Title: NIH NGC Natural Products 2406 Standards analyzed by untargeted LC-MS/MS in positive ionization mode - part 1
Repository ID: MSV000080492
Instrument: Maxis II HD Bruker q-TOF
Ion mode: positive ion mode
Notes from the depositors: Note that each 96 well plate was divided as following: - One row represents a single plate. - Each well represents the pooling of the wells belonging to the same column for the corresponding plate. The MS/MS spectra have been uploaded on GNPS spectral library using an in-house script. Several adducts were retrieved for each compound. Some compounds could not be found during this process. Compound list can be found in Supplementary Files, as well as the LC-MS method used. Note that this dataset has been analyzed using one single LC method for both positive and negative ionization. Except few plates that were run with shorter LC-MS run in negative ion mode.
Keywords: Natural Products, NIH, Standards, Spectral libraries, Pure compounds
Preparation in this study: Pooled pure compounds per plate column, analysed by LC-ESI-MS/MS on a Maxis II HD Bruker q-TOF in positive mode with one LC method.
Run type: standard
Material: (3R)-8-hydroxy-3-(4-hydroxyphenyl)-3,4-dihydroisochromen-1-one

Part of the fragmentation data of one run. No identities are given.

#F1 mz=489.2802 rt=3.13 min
strong (>30%): 489.274
medium (5-30%): 457.210 473.245 474.250
weak (<5%): 431.226 432.199 443.237 445.245 446.260 475.244

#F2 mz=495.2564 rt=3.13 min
strong (>30%): 220.098 288.159 495.250
medium (5-30%): 161.087 165.093 192.102 260.165 261.164 289.165 290.141

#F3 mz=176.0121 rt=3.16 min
strong (>30%): 86.004 95.009 116.006
medium (5-30%): 87.999 95.998 104.015 107.003 125.010 137.002 146.007

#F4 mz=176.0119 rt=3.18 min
strong (>30%): 86.005 95.009
medium (5-30%): 77.000 86.993 104.014 116.007 118.995 146.010
weak (<5%): 96.005 106.998

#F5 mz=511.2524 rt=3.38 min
strong (>30%): 191.074 276.164 286.147 304.157
medium (5-30%): 163.079 165.094 192.078 193.086 243.127 305.157

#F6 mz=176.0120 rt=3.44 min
strong (>30%): 86.005 95.010
medium (5-30%): 77.991 86.093 86.996 104.016 107.002 116.007 137.005 146.009

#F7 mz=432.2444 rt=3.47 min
strong (>30%): 107.088 119.088 135.080
medium (5-30%): 99.041 101.059 119.060 129.059 147.075 192.104 415.221

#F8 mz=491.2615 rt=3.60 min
strong (>30%): 284.166
medium (5-30%): 242.117 269.141 285.170
weak (<5%): 214.086 229.111 243.118 253.148 262.142 268.135

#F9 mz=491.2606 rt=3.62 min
strong (>30%): 284.166
medium (5-30%): 229.107 242.117 268.132 285.169 491.254
weak (<5%): 214.085 230.118 253.147 269.140

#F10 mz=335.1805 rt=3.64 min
strong (>30%): 227.118
medium (5-30%): 121.064 143.073 154.067 155.072 171.067 184.101 185.087 186.090 212.094

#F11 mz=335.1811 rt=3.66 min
strong (>30%): 186.092 227.117
medium (5-30%): 143.071 144.061 155.075 184.100 187.098 196.100 197.975 212.092

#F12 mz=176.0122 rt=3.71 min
strong (>30%): 86.005 95.009
medium (5-30%): 76.998 86.993 96.008 104.013 116.006 118.004 125.012 146.007

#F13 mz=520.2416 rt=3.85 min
strong (>30%): 189.056 243.102
medium (5-30%): 131.049 159.044 173.060 175.039 187.038 201.055 244.106
weak (<5%): 203.068

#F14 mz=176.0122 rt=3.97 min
strong (>30%): 76.999 86.004 95.008 104.014 116.004
medium (5-30%): 86.994 96.003 96.982 107.002 125.010

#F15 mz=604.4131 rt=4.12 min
strong (>30%): 103.039 247.207 279.147 291.231 587.374
medium (5-30%): 87.043 121.065 163.098 175.098 588.378

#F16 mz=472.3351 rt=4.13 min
strong (>30%): 87.044 103.039 121.065 131.072 135.079 165.091 197.117 247.202 265.143 329.161

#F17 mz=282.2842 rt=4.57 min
strong (>30%): 82.064 86.098 111.082 114.092 119.094 125.096 177.167 247.246 264.276 265.250

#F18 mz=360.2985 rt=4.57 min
strong (>30%): 79.021 282.279
medium (5-30%): 81.070 83.087 97.098 135.117 139.113 247.241 265.253
weak (<5%): 100.076

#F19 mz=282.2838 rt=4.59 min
strong (>30%): 79.056 83.088 95.085 107.085 114.091 135.117 139.110 247.244 258.202 265.246

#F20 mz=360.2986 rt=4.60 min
strong (>30%): 79.021 97.066 282.280
medium (5-30%): 100.078 121.103 149.133 265.252 266.258 270.770 283.280

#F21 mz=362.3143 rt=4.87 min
strong (>30%): 284.297
medium (5-30%): 79.022 285.304
weak (<5%): 74.060 102.094 270.886

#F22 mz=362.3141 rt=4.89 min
strong (>30%): 284.296
medium (5-30%): 79.022 111.110 120.928 139.916 152.952 272.164 285.315 298.886
weak (<5%): 225.882

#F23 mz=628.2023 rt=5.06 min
strong (>30%): 223.066 225.042 281.050 285.011 299.063 355.072 356.070 371.104
medium (5-30%): 167.058 445.123

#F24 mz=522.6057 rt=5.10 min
strong (>30%): 522.599
medium (5-30%): 303.050 361.089
weak (<5%): 270.307 297.035 328.058 331.052 345.054 346.065 362.097

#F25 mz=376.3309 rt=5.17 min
strong (>30%): 79.021 298.311
medium (5-30%): 82.008 299.313
weak (<5%): 81.016 307.871 334.218

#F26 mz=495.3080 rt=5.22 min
strong (>30%): 495.302
weak (<5%): 85.104 196.978 200.870 248.127 285.976 309.158 404.722 484.883 493.231

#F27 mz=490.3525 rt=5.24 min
strong (>30%): 249.069 305.129 361.193 417.255 473.315
medium (5-30%): 147.115 173.034 306.124 362.199 418.265

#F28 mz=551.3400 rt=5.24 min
strong (>30%): 249.067 361.193 417.255 473.319
medium (5-30%): 173.036 224.068 305.131 306.135 362.188 418.277

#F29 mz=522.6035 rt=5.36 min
strong (>30%): 522.598
medium (5-30%): 361.093
weak (<5%): 154.030 270.315 303.046 313.034 328.052 345.062 346.064 362.095

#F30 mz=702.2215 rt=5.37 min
strong (>30%): 167.054 225.042 285.009 299.062 355.072 359.029 371.101 445.119
medium (5-30%): 73.047 281.052
